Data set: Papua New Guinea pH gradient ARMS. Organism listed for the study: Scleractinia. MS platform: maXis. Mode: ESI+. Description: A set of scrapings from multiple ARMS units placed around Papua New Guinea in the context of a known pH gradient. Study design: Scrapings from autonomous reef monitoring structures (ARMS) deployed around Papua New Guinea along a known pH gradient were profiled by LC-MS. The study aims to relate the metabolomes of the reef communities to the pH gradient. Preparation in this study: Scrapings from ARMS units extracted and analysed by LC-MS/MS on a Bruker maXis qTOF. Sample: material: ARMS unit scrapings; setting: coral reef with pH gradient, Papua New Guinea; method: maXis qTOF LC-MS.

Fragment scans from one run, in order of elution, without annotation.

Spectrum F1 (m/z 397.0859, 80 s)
pk 105.9777 39 | pk 113.0329 21 | pk 130.0483 23 | pk 131.0460 100 | pk 132.0515 21 | pk 152.0614 20 | pk 185.0580 11 | pk 190.9917 28 | pk 199.9814 16 | pk 200.0237 11 | pk 200.9874 11 | pk 209.0107 12 | pk 231.0368 19 | pk 231.0582 19 | pk 232.0438 15 | pk 245.0064 17 | pk 263.0150 34 | pk 264.0223 19

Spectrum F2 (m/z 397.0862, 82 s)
pk 105.9794 24 | pk 130.0519 10 | pk 131.0455 100 | pk 132.0466 15 | pk 171.9837 19 | pk 185.0557 18 | pk 190.9983 23 | pk 198.9949 12 | pk 205.9040 11 | pk 209.0029 10 | pk 217.0014 11 | pk 231.0415 14 | pk 259.9058 11 | pk 263.0245 14 | pk 274.9601 13 | pk 299.9262 12 | pk 322.0580 10 | pk 358.8729 10

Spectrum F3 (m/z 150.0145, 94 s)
pk 90.9809 26 | pk 106.0190 36 | pk 108.9655 26 | pk 110.0109 31 | pk 110.9774 23 | pk 122.0154 21 | pk 125.0213 30 | pk 134.0977 30 | pk 134.9441 26 | pk 135.1037 100 | pk 135.9099 18 | pk 136.1072 24 | pk 136.9397 19 | pk 146.0288 32

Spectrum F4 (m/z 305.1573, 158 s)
pk 112.9907 10 | pk 163.1122 12 | pk 204.9054 12 | pk 207.0526 9 | pk 219.8542 9 | pk 219.9133 14 | pk 220.9238 11 | pk 221.1521 11 | pk 230.9263 9 | pk 238.0789 9 | pk 239.9126 9 | pk 244.9386 13 | pk 263.9121 9 | pk 269.1104 8 | pk 282.0338 11 | pk 299.9431 10 | pk 300.0706 13 | pk 305.1581 100

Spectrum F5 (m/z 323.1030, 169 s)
pk 93.0656 23 | pk 104.1096 21 | pk 124.9879 18 | pk 150.9174 25 | pk 163.0262 17 | pk 181.0304 17 | pk 189.0430 100 | pk 202.8963 16 | pk 207.0536 43 | pk 207.0849 21 | pk 217.0745 17 | pk 231.0526 20 | pk 233.0692 41 | pk 251.0807 17 | pk 279.0172 19 | pk 295.1850 21 | pk 303.1385 22 | pk 304.1386 17

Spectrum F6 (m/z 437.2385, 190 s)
pk 120.0799 11 | pk 138.0997 14 | pk 159.0057 13 | pk 160.9894 12 | pk 238.1344 12 | pk 253.1389 10 | pk 267.9432 9 | pk 284.9729 11 | pk 286.9686 13 | pk 311.1937 12 | pk 318.0064 10 | pk 327.1567 12 | pk 389.3810 13 | pk 407.9929 9 | pk 417.1812 10 | pk 417.2341 9 | pk 428.1669 11 | pk 437.2360 100

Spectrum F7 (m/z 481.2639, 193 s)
pk 134.9998 9 | pk 150.9665 10 | pk 158.9631 9 | pk 205.9126 8 | pk 220.9271 7 | pk 259.0500 7 | pk 263.1307 9 | pk 291.6808 8 | pk 293.0182 9 | pk 319.3850 11 | pk 325.2590 9 | pk 325.8838 9 | pk 350.7794 10 | pk 361.9636 11 | pk 388.8904 10 | pk 404.8796 8 | pk 415.8370 9 | pk 481.2614 100

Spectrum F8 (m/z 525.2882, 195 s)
pk 129.1019 15 | pk 216.0526 6 | pk 225.1235 8 | pk 234.0003 5 | pk 262.9143 7 | pk 279.1305 4 | pk 342.9769 9 | pk 350.9134 9 | pk 366.4108 8 | pk 371.2418 8 | pk 382.1807 6 | pk 388.2860 5 | pk 411.3240 7 | pk 428.8383 5 | pk 448.1322 10 | pk 469.7293 5 | pk 477.3558 6 | pk 525.2892 100

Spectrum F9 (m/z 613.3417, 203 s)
pk 177.0977 12 | pk 216.1026 19 | pk 220.9154 16 | pk 244.9952 11 | pk 325.0331 16 | pk 343.8736 16 | pk 350.9549 14 | pk 373.9006 15 | pk 375.9507 23 | pk 378.3508 18 | pk 392.8765 17 | pk 419.7057 19 | pk 434.9601 11 | pk 474.3219 14 | pk 480.8064 11 | pk 521.3286 24 | pk 593.2917 14 | pk 613.3363 100

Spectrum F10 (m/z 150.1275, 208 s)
pk 90.9771 8 | pk 91.0512 9 | pk 103.0504 9 | pk 104.0448 7 | pk 106.0704 7 | pk 107.0689 8 | pk 108.0803 8 | pk 119.0527 8 | pk 120.0825 10 | pk 121.0872 8 | pk 122.0749 9 | pk 134.0960 59 | pk 135.1039 100 | pk 135.1263 7 | pk 136.1079 9 | pk 137.0959 7 | pk 137.1192 6 | pk 150.1311 32

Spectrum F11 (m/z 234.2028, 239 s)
pk 105.0685 18 | pk 122.0984 28 | pk 123.0798 23 | pk 123.1033 33 | pk 124.1115 36 | pk 131.0018 18 | pk 136.0750 20 | pk 150.1248 20 | pk 156.9324 21 | pk 168.8611 18 | pk 168.9775 18 | pk 173.0898 18 | pk 185.1378 19 | pk 188.9667 18 | pk 209.0778 19 | pk 225.1977 100 | pk 226.2000 20 | pk 234.2018 19

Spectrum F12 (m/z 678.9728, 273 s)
pk 187.0898 11 | pk 199.1812 100 | pk 227.1754 89 | pk 228.1748 24 | pk 301.1306 12 | pk 338.1697 11 | pk 341.2121 26 | pk 342.2222 11 | pk 343.2243 11 | pk 375.9661 13 | pk 499.3012 14 | pk 499.8387 11 | pk 508.1264 12 | pk 527.2937 20 | pk 597.5701 12 | pk 599.3325 11 | pk 642.2781 19 | pk 678.9760 20

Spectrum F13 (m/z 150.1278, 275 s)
pk 105.0623 5 | pk 106.0642 5 | pk 107.0882 6 | pk 109.1028 6 | pk 110.9712 5 | pk 118.0668 5 | pk 120.0806 42 | pk 121.0830 5 | pk 124.0154 5 | pk 133.0850 5 | pk 134.0950 54 | pk 134.9396 5 | pk 135.0761 5 | pk 135.1040 100 | pk 135.1661 4 | pk 136.1073 20 | pk 137.0959 3 | pk 150.1280 15

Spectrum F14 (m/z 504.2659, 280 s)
pk 166.1179 4 | pk 183.0745 4 | pk 185.1051 3 | pk 207.0651 3 | pk 221.1135 3 | pk 291.1644 4 | pk 302.1259 4 | pk 335.8969 4 | pk 393.2133 6 | pk 401.1480 4 | pk 405.1639 4 | pk 406.2422 4 | pk 416.1171 5 | pk 423.1987 4 | pk 486.2515 8 | pk 488.2575 3 | pk 488.3072 4 | pk 504.2624 100

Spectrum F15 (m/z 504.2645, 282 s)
pk 97.0257 15 | pk 111.0803 18 | pk 120.0821 15 | pk 211.1604 16 | pk 214.1584 17 | pk 214.8842 16 | pk 219.0880 17 | pk 263.1275 14 | pk 266.8694 15 | pk 318.8767 17 | pk 388.1216 18 | pk 470.2992 14 | pk 474.2046 14 | pk 486.2579 25 | pk 487.2599 17 | pk 489.2917 17 | pk 502.4437 16 | pk 504.2627 100

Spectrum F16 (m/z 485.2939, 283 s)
pk 133.9819 46 | pk 260.9143 54 | pk 266.8986 53 | pk 295.2435 71 | pk 297.0518 38 | pk 333.1742 100 | pk 343.8585 82 | pk 347.9114 41 | pk 357.8030 59 | pk 365.0902 44 | pk 365.9654 62 | pk 370.9315 47 | pk 375.0441 69 | pk 406.8120 46 | pk 421.8078 49 | pk 425.1333 69 | pk 434.1798 46 | pk 470.2689 76

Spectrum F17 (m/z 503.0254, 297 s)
pk 131.0746 21 | pk 135.0067 13 | pk 144.0850 17 | pk 209.9755 13 | pk 238.9891 13 | pk 251.0184 83 | pk 253.0178 100 | pk 254.0168 18 | pk 263.0168 15 | pk 265.0123 30 | pk 340.8281 15 | pk 376.4561 17 | pk 393.0262 13 | pk 400.2159 13 | pk 428.9472 43 | pk 428.9911 14 | pk 430.9295 19 | pk 461.9850 19

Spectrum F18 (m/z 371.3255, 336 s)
pk 123.1238 15 | pk 135.0807 14 | pk 141.1664 11 | pk 168.9333 12 | pk 178.9324 11 | pk 185.0455 14 | pk 191.0411 11 | pk 200.8860 11 | pk 234.1222 13 | pk 237.1467 12 | pk 255.8917 13 | pk 267.8749 13 | pk 268.2635 100 | pk 268.3051 14 | pk 269.2716 25 | pk 270.2722 11 | pk 274.9832 22 | pk 309.0420 13

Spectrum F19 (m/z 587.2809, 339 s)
pk 136.0725 10 | pk 158.0361 10 | pk 168.9644 9 | pk 173.0786 70 | pk 180.9935 10 | pk 195.0589 9 | pk 231.1324 8 | pk 262.9209 9 | pk 288.9139 11 | pk 316.9073 9 | pk 356.0960 10 | pk 404.8756 13 | pk 408.7894 8 | pk 437.1909 100 | pk 438.1903 46 | pk 439.9673 9 | pk 490.7322 10 | pk 584.1479 14

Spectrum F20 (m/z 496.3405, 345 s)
pk 111.0803 22 | pk 124.0132 17 | pk 124.1219 18 | pk 124.9965 23 | pk 137.1286 19 | pk 155.1423 17 | pk 184.0722 27 | pk 198.0474 17 | pk 199.0315 18 | pk 239.1553 18 | pk 279.1473 16 | pk 324.3266 100 | pk 325.3300 46 | pk 340.3177 19 | pk 369.9243 23 | pk 423.2848 20 | pk 455.1704 27 | pk 478.3201 19

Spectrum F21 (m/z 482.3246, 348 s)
pk 104.1055 11 | pk 107.9666 8 | pk 111.0509 11 | pk 124.9970 7 | pk 164.9937 10 | pk 184.0750 100 | pk 185.0730 9 | pk 233.1914 7 | pk 235.1374 10 | pk 262.9145 8 | pk 297.1411 7 | pk 299.2615 8 | pk 314.9300 12 | pk 337.8768 10 | pk 340.1340 8 | pk 369.1896 8 | pk 388.1216 11 | pk 464.3023 8

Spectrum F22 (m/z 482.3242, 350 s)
pk 97.9885 7 | pk 104.1054 41 | pk 105.1070 9 | pk 106.1133 11 | pk 109.1045 9 | pk 122.0747 8 | pk 168.0713 11 | pk 184.0724 100 | pk 185.0754 8 | pk 196.9337 8 | pk 215.9149 9 | pk 226.2265 7 | pk 258.1082 8 | pk 269.1235 8 | pk 299.2529 13 | pk 331.1316 8 | pk 377.2552 8 | pk 405.2394 9

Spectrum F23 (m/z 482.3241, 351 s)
pk 98.9822 7 | pk 104.1065 25 | pk 105.1115 6 | pk 181.0287 6 | pk 184.0727 100 | pk 185.0728 14 | pk 259.0665 8 | pk 299.2610 13 | pk 300.2753 7 | pk 327.8850 6 | pk 335.0592 8 | pk 347.4037 8 | pk 394.2470 7 | pk 418.2397 6 | pk 454.7933 7 | pk 455.1796 8 | pk 464.3173 6 | pk 482.3296 9

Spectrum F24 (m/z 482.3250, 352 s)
pk 104.1073 53 | pk 105.1115 17 | pk 125.0007 11 | pk 149.1069 9 | pk 184.0735 100 | pk 185.0789 19 | pk 186.0789 9 | pk 204.9206 7 | pk 209.0810 7 | pk 220.9336 7 | pk 236.9298 7 | pk 238.9744 7 | pk 262.9262 7 | pk 269.2487 8 | pk 299.2664 7 | pk 325.1128 7 | pk 405.2492 8 | pk 425.2371 7

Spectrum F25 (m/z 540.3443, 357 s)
pk 104.1062 100 | pk 105.1054 18 | pk 124.9978 27 | pk 135.0021 17 | pk 184.0728 46 | pk 270.0356 15 | pk 305.1464 16 | pk 345.8691 15 | pk 374.8900 16 | pk 386.4766 16 | pk 395.4839 15 | pk 404.4753 14 | pk 424.4893 15 | pk 442.4797 16 | pk 466.8829 17 | pk 507.2338 16 | pk 520.4017 16 | pk 540.3478 34

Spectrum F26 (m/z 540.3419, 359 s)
pk 95.0849 11 | pk 98.9840 12 | pk 104.1068 16 | pk 117.0677 11 | pk 124.9961 12 | pk 153.0275 13 | pk 184.0728 100 | pk 185.1294 12 | pk 200.9452 12 | pk 201.9536 13 | pk 266.9214 12 | pk 271.0831 13 | pk 295.2230 11 | pk 339.1656 13 | pk 395.4721 16 | pk 442.4890 12 | pk 477.2228 15 | pk 526.3340 12

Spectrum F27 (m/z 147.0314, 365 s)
pk 104.0097 39 | pk 105.9558 22 | pk 106.0045 100 | pk 107.0752 16 | pk 120.0627 17 | pk 121.9627 14 | pk 122.0201 49 | pk 123.0026 19 | pk 123.9646 13 | pk 124.0164 32 | pk 131.9622 21 | pk 133.9614 22 | pk 135.1040 10 | pk 142.0262 23

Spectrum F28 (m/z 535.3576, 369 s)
pk 104.1075 49 | pk 132.1016 7 | pk 146.9802 7 | pk 193.0292 7 | pk 216.0844 8 | pk 277.1784 8 | pk 288.0345 9 | pk 351.2373 8 | pk 431.2353 7 | pk 461.5435 7 | pk 473.2438 8 | pk 475.2773 100 | pk 476.2848 22 | pk 477.2690 21 | pk 478.2818 8 | pk 479.8325 8 | pk 485.2052 8 | pk 507.2507 7

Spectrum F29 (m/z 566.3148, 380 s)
pk 104.1079 100 | pk 158.9658 16 | pk 178.1004 14 | pk 240.0274 15 | pk 268.0154 13 | pk 277.1495 12 | pk 288.9278 14 | pk 313.0719 14 | pk 390.1793 14 | pk 435.2072 13 | pk 446.2620 12 | pk 461.2319 29 | pk 462.2365 15 | pk 469.2645 15 | pk 484.2603 12 | pk 500.7426 14 | pk 544.3375 15 | pk 566.3119 34

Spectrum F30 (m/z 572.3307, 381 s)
pk 104.1053 41 | pk 158.9558 16 | pk 175.1381 16 | pk 184.0751 19 | pk 222.1122 16 | pk 226.9479 16 | pk 290.7201 15 | pk 312.9627 15 | pk 350.8880 22 | pk 444.1942 20 | pk 445.2673 100 | pk 446.2744 40 | pk 447.2614 22 | pk 487.0233 16 | pk 501.1836 17 | pk 504.2268 20 | pk 504.3392 40 | pk 505.3483 15

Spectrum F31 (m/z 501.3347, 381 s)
pk 104.1070 42 | pk 105.1094 5 | pk 123.0754 5 | pk 139.0131 5 | pk 142.9551 7 | pk 164.9888 5 | pk 203.1804 6 | pk 211.1028 7 | pk 307.1769 5 | pk 367.2729 6 | pk 432.8917 6 | pk 435.3049 5 | pk 445.2706 100 | pk 446.2688 19 | pk 456.1437 5 | pk 463.2611 5 | pk 479.2326 6 | pk 501.3277 6

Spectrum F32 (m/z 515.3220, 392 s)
pk 104.1049 21 | pk 104.1200 10 | pk 112.0452 10 | pk 123.9579 11 | pk 146.9861 22 | pk 210.9090 12 | pk 226.9460 8 | pk 246.9147 10 | pk 256.9148 9 | pk 273.2568 10 | pk 298.9932 10 | pk 316.9217 13 | pk 419.1025 8 | pk 453.1645 8 | pk 459.2853 100 | pk 460.1220 9 | pk 479.3935 8 | pk 515.3155 20

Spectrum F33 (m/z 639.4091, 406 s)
pk 157.1020 13 | pk 262.9118 11 | pk 288.9249 11 | pk 299.9062 17 | pk 306.9121 13 | pk 313.1389 10 | pk 321.9659 14 | pk 343.8924 11 | pk 359.1527 12 | pk 361.1999 10 | pk 365.8633 11 | pk 368.8882 12 | pk 399.0389 12 | pk 462.8331 13 | pk 487.0939 12 | pk 488.2278 14 | pk 572.3671 11 | pk 639.4065 100

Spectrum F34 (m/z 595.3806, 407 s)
pk 98.9941 8 | pk 148.0370 13 | pk 158.9760 13 | pk 217.0987 9 | pk 245.1544 14 | pk 270.3186 11 | pk 304.2715 9 | pk 322.8807 12 | pk 324.8900 11 | pk 348.9077 11 | pk 390.8638 9 | pk 395.1722 10 | pk 405.1848 8 | pk 457.2583 11 | pk 507.2616 9 | pk 538.7905 10 | pk 593.4088 9 | pk 595.3829 100

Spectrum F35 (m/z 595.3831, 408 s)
pk 104.1063 33 | pk 129.9857 14 | pk 219.1563 9 | pk 262.9216 9 | pk 268.0255 9 | pk 284.8965 10 | pk 288.0359 9 | pk 319.2187 9 | pk 328.8698 11 | pk 333.2477 11 | pk 392.8893 10 | pk 442.9414 9 | pk 492.8696 10 | pk 535.2764 11 | pk 592.3818 9 | pk 592.8082 9 | pk 593.4043 9 | pk 595.3820 100

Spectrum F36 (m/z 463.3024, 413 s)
pk 106.9638 10 | pk 119.0852 12 | pk 124.0463 10 | pk 132.9908 16 | pk 135.0551 14 | pk 136.9280 11 | pk 171.0713 13 | pk 202.9587 13 | pk 221.1487 12 | pk 262.9303 10 | pk 293.1814 13 | pk 352.9293 11 | pk 360.8622 11 | pk 373.1960 11 | pk 433.2095 11 | pk 453.7612 17 | pk 461.1591 11 | pk 463.3036 100

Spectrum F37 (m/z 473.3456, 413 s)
pk 113.1326 10 | pk 168.9564 10 | pk 174.0884 9 | pk 187.0024 10 | pk 205.0280 7 | pk 220.9327 16 | pk 249.1930 12 | pk 283.1044 12 | pk 285.1844 10 | pk 300.0225 11 | pk 329.2332 8 | pk 348.0893 9 | pk 376.2086 8 | pk 404.2346 10 | pk 407.1248 8 | pk 457.3057 9 | pk 458.3172 9 | pk 473.3423 100

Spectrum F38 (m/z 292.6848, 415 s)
pk 104.1074 61 | pk 112.9915 86 | pk 137.0098 17 | pk 149.0314 28 | pk 162.9462 31 | pk 167.0453 27 | pk 180.9572 36 | pk 184.0734 100 | pk 185.0795 20 | pk 192.9602 27 | pk 210.9695 25 | pk 228.9793 32 | pk 236.9833 34 | pk 240.0324 27 | pk 254.1377 17 | pk 254.9969 20 | pk 258.0368 18 | pk 275.1752 37

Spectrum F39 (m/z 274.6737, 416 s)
pk 104.1070 100 | pk 105.1180 14 | pk 112.9919 47 | pk 118.9199 19 | pk 129.9971 15 | pk 130.0260 12 | pk 136.9298 19 | pk 139.0301 14 | pk 162.9471 36 | pk 167.0445 15 | pk 180.9562 27 | pk 184.0742 78 | pk 192.9586 38 | pk 198.9701 16 | pk 210.9693 25 | pk 236.9879 32 | pk 244.0286 17 | pk 256.0007 12

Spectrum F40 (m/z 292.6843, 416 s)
pk 104.1074 58 | pk 112.9900 30 | pk 127.1560 20 | pk 130.0244 20 | pk 162.9476 37 | pk 180.9583 22 | pk 182.9646 20 | pk 184.0750 100 | pk 192.9578 42 | pk 210.9650 22 | pk 226.0128 23 | pk 228.9781 25 | pk 240.0303 21 | pk 244.0263 25 | pk 250.1468 20 | pk 258.0368 28 | pk 275.1774 20 | pk 284.1803 32

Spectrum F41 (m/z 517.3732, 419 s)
pk 105.1096 6 | pk 220.9485 5 | pk 226.9556 7 | pk 246.0811 6 | pk 318.1034 5 | pk 333.2261 7 | pk 361.0490 6 | pk 373.1707 6 | pk 401.2250 4 | pk 426.2680 4 | pk 429.2721 5 | pk 445.2568 10 | pk 457.2802 6 | pk 457.3312 6 | pk 459.3124 4 | pk 460.3053 6 | pk 515.2058 6 | pk 517.3729 100

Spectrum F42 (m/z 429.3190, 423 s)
pk 141.0555 10 | pk 151.0768 11 | pk 154.9393 10 | pk 158.9709 14 | pk 159.9712 5 | pk 292.8687 4 | pk 311.1241 10 | pk 311.2848 10 | pk 312.2977 6 | pk 320.8276 8 | pk 324.3055 14 | pk 363.1579 8 | pk 378.1692 7 | pk 383.0419 11 | pk 403.8677 14 | pk 410.4213 6 | pk 427.2417 9 | pk 429.3209 100

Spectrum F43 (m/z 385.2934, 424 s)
pk 167.0817 8 | pk 186.9215 9 | pk 206.9398 9 | pk 209.0810 14 | pk 282.3192 10 | pk 303.2209 6 | pk 312.6711 5 | pk 325.1559 11 | pk 385.2936 100

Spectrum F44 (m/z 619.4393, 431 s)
pk 172.0388 18 | pk 240.1630 14 | pk 249.1590 13 | pk 262.9197 17 | pk 331.9116 16 | pk 349.2094 16 | pk 357.1262 15 | pk 385.9295 17 | pk 394.8792 15 | pk 415.2087 13 | pk 431.3072 15 | pk 435.3090 15 | pk 445.3231 12 | pk 557.3589 15 | pk 566.5652 16 | pk 571.2980 16 | pk 583.3914 12 | pk 619.4380 100

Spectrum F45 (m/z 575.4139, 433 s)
pk 109.1008 10 | pk 131.0724 11 | pk 135.0045 9 | pk 146.9782 10 | pk 249.1778 10 | pk 278.0878 7 | pk 284.9296 11 | pk 288.9209 9 | pk 298.8797 10 | pk 305.9050 8 | pk 331.2012 9 | pk 401.9858 10 | pk 402.2213 8 | pk 434.9104 9 | pk 509.2127 9 | pk 515.3297 8 | pk 573.3586 8 | pk 575.4123 100

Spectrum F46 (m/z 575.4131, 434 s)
pk 127.0301 11 | pk 220.9306 8 | pk 262.9341 9 | pk 288.1302 11 | pk 288.9253 9 | pk 291.2054 8 | pk 298.1302 11 | pk 306.1905 8 | pk 342.9149 9 | pk 363.2145 11 | pk 363.2638 12 | pk 399.2095 13 | pk 466.2857 9 | pk 487.3262 10 | pk 513.3344 18 | pk 514.3408 9 | pk 572.4019 8 | pk 575.4133 100

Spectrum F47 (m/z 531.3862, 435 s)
pk 278.1707 6 | pk 292.8957 9 | pk 294.8882 6 | pk 298.8762 7 | pk 298.9072 8 | pk 309.9875 7 | pk 323.6711 8 | pk 329.2374 7 | pk 362.0812 8 | pk 388.8553 7 | pk 408.1541 6 | pk 465.2590 6 | pk 469.2383 7 | pk 473.3043 38 | pk 474.2913 7 | pk 529.3320 7 | pk 529.4346 7 | pk 531.3882 100

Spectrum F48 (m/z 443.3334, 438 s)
pk 112.1211 9 | pk 127.1108 9 | pk 168.0809 6 | pk 172.9169 5 | pk 220.9327 6 | pk 244.0895 5 | pk 255.0711 5 | pk 261.1348 9 | pk 309.1996 5 | pk 316.9464 8 | pk 331.1069 8 | pk 341.1920 4 | pk 359.8465 7 | pk 360.2241 6 | pk 360.2506 4 | pk 364.1859 5 | pk 383.2167 6 | pk 443.3334 100

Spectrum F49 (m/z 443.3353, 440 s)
pk 120.9868 6 | pk 161.0528 8 | pk 169.1017 9 | pk 186.9130 8 | pk 224.9060 7 | pk 261.1461 9 | pk 281.1362 5 | pk 311.2925 9 | pk 340.1527 5 | pk 349.2346 7 | pk 373.3045 4 | pk 389.3070 7 | pk 399.8660 6 | pk 423.4326 8 | pk 436.6762 6 | pk 439.6757 10 | pk 441.2169 6 | pk 443.3329 100

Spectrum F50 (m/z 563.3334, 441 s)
pk 104.1074 17 | pk 176.9940 17 | pk 195.0034 83 | pk 195.0975 17 | pk 196.0041 43 | pk 221.9365 15 | pk 223.7994 15 | pk 269.0393 44 | pk 282.9100 18 | pk 293.0040 17 | pk 300.9123 17 | pk 313.2998 18 | pk 340.8825 15 | pk 369.3365 100 | pk 370.3384 36 | pk 371.3473 22 | pk 501.3068 15 | pk 501.3409 18

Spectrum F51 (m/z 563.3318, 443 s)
pk 115.0373 14 | pk 125.1371 17 | pk 155.1743 15 | pk 160.0791 15 | pk 165.0907 17 | pk 193.7657 14 | pk 195.0030 100 | pk 196.0036 14 | pk 220.9319 18 | pk 269.0333 17 | pk 357.1481 14 | pk 369.3370 90 | pk 369.3991 18 | pk 395.1158 14 | pk 400.9046 15 | pk 476.2476 13 | pk 527.4087 13 | pk 561.3323 14

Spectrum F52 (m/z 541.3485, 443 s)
pk 104.1077 13 | pk 118.9702 13 | pk 124.1239 16 | pk 151.1401 13 | pk 156.0184 13 | pk 184.0721 13 | pk 200.9536 14 | pk 247.0579 16 | pk 295.3035 19 | pk 316.9142 14 | pk 336.9262 18 | pk 369.3358 100 | pk 370.3367 35 | pk 372.3431 15 | pk 403.8668 15 | pk 459.2292 13 | pk 471.8668 13 | pk 480.4741 14

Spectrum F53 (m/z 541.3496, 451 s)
pk 104.1073 32 | pk 123.1180 21 | pk 155.0118 18 | pk 184.0732 23 | pk 207.2120 15 | pk 226.9467 15 | pk 253.1273 17 | pk 266.8964 15 | pk 274.9216 15 | pk 291.1621 16 | pk 316.8979 15 | pk 316.9687 16 | pk 335.9201 14 | pk 369.3383 100 | pk 370.3443 46 | pk 370.4041 14 | pk 425.3114 16 | pk 451.4982 15

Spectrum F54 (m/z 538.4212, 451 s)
pk 104.1067 29 | pk 107.9649 9 | pk 125.0597 10 | pk 166.0646 11 | pk 173.0770 10 | pk 174.0866 9 | pk 184.0723 16 | pk 194.9373 9 | pk 198.9816 9 | pk 201.1238 11 | pk 226.9504 12 | pk 280.1700 13 | pk 369.3374 100 | pk 370.3353 20 | pk 442.5065 12 | pk 515.3402 9 | pk 536.3965 13 | pk 538.4207 23

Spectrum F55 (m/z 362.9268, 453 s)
pk 107.9687 19 | pk 193.1763 12 | pk 203.1377 18 | pk 221.1432 13 | pk 240.0765 15 | pk 241.0457 17 | pk 251.0450 100 | pk 251.0955 13 | pk 251.1766 14 | pk 252.0500 42 | pk 267.1592 12 | pk 273.1713 12 | pk 279.1141 19 | pk 285.1747 23 | pk 294.1470 14 | pk 295.1309 12 | pk 299.1274 14 | pk 318.3830 14

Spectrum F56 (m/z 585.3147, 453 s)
pk 104.1015 19 | pk 106.9475 18 | pk 158.9632 18 | pk 166.9527 17 | pk 198.9747 27 | pk 200.9510 15 | pk 274.1853 18 | pk 303.1785 17 | pk 304.1913 17 | pk 318.1803 17 | pk 335.2013 16 | pk 345.0333 19 | pk 367.2726 21 | pk 477.3867 19 | pk 493.2594 48 | pk 494.2525 20 | pk 583.3593 17 | pk 585.3179 100

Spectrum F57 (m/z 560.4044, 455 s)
pk 104.1058 33 | pk 146.9811 5 | pk 158.9628 6 | pk 195.0029 5 | pk 220.9289 5 | pk 305.2535 5 | pk 307.2261 5 | pk 363.2058 5 | pk 369.3309 9 | pk 447.9041 5 | pk 457.3033 5 | pk 501.3286 100 | pk 501.5161 7 | pk 502.3285 25 | pk 503.3250 9 | pk 503.3573 8 | pk 517.3406 5 | pk 560.4044 12

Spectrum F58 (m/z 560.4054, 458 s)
pk 104.1063 41 | pk 146.9737 7 | pk 200.9488 7 | pk 255.1705 7 | pk 288.9140 12 | pk 289.9239 7 | pk 321.2740 7 | pk 347.1410 7 | pk 349.2727 6 | pk 363.1889 8 | pk 400.1934 8 | pk 425.1646 16 | pk 501.3331 100 | pk 501.4922 7 | pk 502.3354 41 | pk 503.3469 9 | pk 504.3352 7 | pk 560.4106 19

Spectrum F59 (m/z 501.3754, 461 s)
pk 149.1260 9 | pk 158.9659 9 | pk 173.1288 9 | pk 227.9513 9 | pk 233.1184 13 | pk 244.9203 8 | pk 245.2288 8 | pk 270.9783 11 | pk 272.1064 7 | pk 330.8570 7 | pk 343.8512 8 | pk 385.1983 7 | pk 410.8925 7 | pk 425.9750 10 | pk 445.2848 7 | pk 485.3640 9 | pk 486.2369 8 | pk 501.3737 100

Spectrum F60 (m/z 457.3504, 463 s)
pk 129.9857 11 | pk 163.1434 8 | pk 173.8738 7 | pk 194.9371 8 | pk 199.1471 11 | pk 203.0644 10 | pk 247.1279 12 | pk 256.9058 6 | pk 295.1938 10 | pk 313.2096 6 | pk 323.1850 7 | pk 331.2018 7 | pk 332.2167 8 | pk 391.1474 10 | pk 415.2093 11 | pk 431.3119 9 | pk 436.2610 8 | pk 457.3461 100

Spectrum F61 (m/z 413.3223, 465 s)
pk 130.9994 12 | pk 158.9607 12 | pk 195.1174 13 | pk 199.1494 13 | pk 212.9950 16 | pk 217.1036 10 | pk 219.0704 11 | pk 228.9681 12 | pk 233.0885 9 | pk 270.2254 13 | pk 313.2067 13 | pk 314.2135 10 | pk 331.2119 15 | pk 339.3418 10 | pk 351.1747 10 | pk 385.2023 11 | pk 411.1912 11 | pk 413.3206 100

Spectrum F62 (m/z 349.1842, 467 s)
pk 125.0218 15 | pk 132.9638 18 | pk 134.9262 16 | pk 177.1246 26 | pk 195.0428 20 | pk 199.0826 17 | pk 215.0628 10 | pk 237.1320 13 | pk 317.1315 5 | pk 349.1819 100

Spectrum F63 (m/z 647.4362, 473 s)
pk 173.0791 4 | pk 288.9241 4 | pk 290.1737 4 | pk 321.2052 4 | pk 327.2235 6 | pk 328.1332 4 | pk 343.1920 100 | pk 344.1950 12 | pk 345.2115 4 | pk 345.2376 6 | pk 346.2061 5 | pk 346.2505 4 | pk 361.1047 5 | pk 361.2027 36 | pk 362.2051 6 | pk 379.2144 4 | pk 384.2264 4 | pk 535.2660 4

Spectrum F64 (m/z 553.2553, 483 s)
pk 104.1039 28 | pk 129.9858 13 | pk 186.0733 17 | pk 193.0771 13 | pk 197.9777 18 | pk 200.9514 11 | pk 212.9055 12 | pk 239.1159 13 | pk 263.9262 14 | pk 298.2510 13 | pk 348.9861 17 | pk 349.1906 15 | pk 416.8940 12 | pk 419.1921 18 | pk 422.7169 11 | pk 460.8960 12 | pk 507.2531 14 | pk 553.2604 100

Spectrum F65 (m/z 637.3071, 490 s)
pk 121.0851 9 | pk 129.9852 8 | pk 141.0692 9 | pk 226.9508 19 | pk 230.9384 8 | pk 262.9141 14 | pk 335.1309 8 | pk 337.0203 9 | pk 394.0797 11 | pk 470.1388 8 | pk 505.3835 8 | pk 525.1771 35 | pk 526.1746 10 | pk 526.2100 13 | pk 581.2422 100 | pk 581.4062 9 | pk 582.2396 27 | pk 583.2416 12

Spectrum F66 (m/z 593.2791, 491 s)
pk 104.1035 14 | pk 135.0019 11 | pk 158.9639 18 | pk 162.1022 17 | pk 173.0160 9 | pk 216.9455 10 | pk 274.9135 11 | pk 301.2060 13 | pk 344.9070 15 | pk 375.2247 20 | pk 434.9010 10 | pk 489.2557 9 | pk 533.2457 10 | pk 561.2470 12 | pk 563.1534 10 | pk 591.2614 10 | pk 591.4626 11 | pk 593.2806 100

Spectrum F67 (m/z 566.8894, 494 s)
pk 158.9630 58 | pk 195.0087 20 | pk 226.9485 100 | pk 227.9572 15 | pk 230.9265 14 | pk 235.1264 24 | pk 288.9306 13 | pk 294.8604 25 | pk 343.0838 14 | pk 369.2008 19 | pk 393.2113 19 | pk 431.1575 23 | pk 438.1863 19 | pk 465.2369 20 | pk 484.9472 13 | pk 499.1619 17 | pk 523.7259 15 | pk 565.3663 17

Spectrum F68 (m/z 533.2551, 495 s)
pk 184.0747 11 | pk 226.9448 14 | pk 237.1495 9 | pk 262.9226 10 | pk 334.1555 11 | pk 412.1679 9 | pk 433.2345 10 | pk 456.2363 9 | pk 474.3036 9 | pk 476.2063 9 | pk 487.2595 13 | pk 515.2453 65 | pk 516.0700 9 | pk 516.2479 14 | pk 517.2469 14 | pk 519.2215 11 | pk 531.3267 9 | pk 533.2515 100

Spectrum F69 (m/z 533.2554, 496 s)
pk 146.9824 8 | pk 158.9601 8 | pk 222.0429 8 | pk 262.9301 14 | pk 263.1266 8 | pk 310.9050 8 | pk 330.9102 8 | pk 418.3312 9 | pk 486.1870 8 | pk 505.2643 23 | pk 513.2267 10 | pk 515.2405 99 | pk 515.3113 7 | pk 516.2472 50 | pk 516.3536 8 | pk 518.2227 14 | pk 531.2212 7 | pk 533.2531 100

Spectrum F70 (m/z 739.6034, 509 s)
pk 158.9610 10 | pk 175.9574 14 | pk 226.9524 8 | pk 243.9322 9 | pk 259.9150 8 | pk 270.9283 9 | pk 333.9182 8 | pk 362.9362 12 | pk 379.1975 8 | pk 381.2968 100 | pk 382.2967 13 | pk 382.3665 9 | pk 383.3049 8 | pk 408.2812 10 | pk 420.9077 10 | pk 495.1979 9 | pk 531.8531 8 | pk 737.4505 9

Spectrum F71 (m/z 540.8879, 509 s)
pk 134.9993 10 | pk 158.9726 14 | pk 173.0733 16 | pk 184.8879 10 | pk 200.8543 9 | pk 200.9512 100 | pk 226.9571 12 | pk 266.8978 11 | pk 266.9823 13 | pk 278.1862 12 | pk 295.1229 14 | pk 360.8766 13 | pk 378.2874 21 | pk 409.2227 11 | pk 410.2137 14 | pk 483.4001 11 | pk 539.2959 15 | pk 539.3317 11

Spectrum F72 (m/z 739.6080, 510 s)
pk 226.9520 18 | pk 262.9211 18 | pk 270.9719 16 | pk 353.9176 15 | pk 362.9342 16 | pk 381.2957 100 | pk 382.3004 36 | pk 384.9330 17 | pk 385.2258 17 | pk 396.8668 16 | pk 398.9031 14 | pk 399.9135 20 | pk 401.9339 15 | pk 427.2372 17 | pk 498.9181 18 | pk 532.3878 14 | pk 534.9025 18 | pk 714.8307 17

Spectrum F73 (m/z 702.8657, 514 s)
pk 158.9641 36 | pk 184.0753 21 | pk 211.9395 11 | pk 226.9516 100 | pk 227.9578 20 | pk 294.9410 35 | pk 307.1842 13 | pk 347.1516 17 | pk 362.9353 22 | pk 388.0675 12 | pk 404.9125 12 | pk 406.8972 14 | pk 430.8398 13 | pk 430.9128 14 | pk 433.8947 18 | pk 501.8570 15 | pk 502.8517 15 | pk 699.3211 13

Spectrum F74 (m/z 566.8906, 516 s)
pk 158.9641 24 | pk 207.1285 10 | pk 220.9334 15 | pk 226.9530 100 | pk 281.0063 10 | pk 301.2173 9 | pk 362.2029 10 | pk 362.9209 15 | pk 364.9123 9 | pk 366.1984 11 | pk 405.0085 10 | pk 500.2398 10 | pk 534.2544 15 | pk 536.2389 11 | pk 539.2109 9 | pk 547.2731 10 | pk 564.2704 12 | pk 565.2791 49
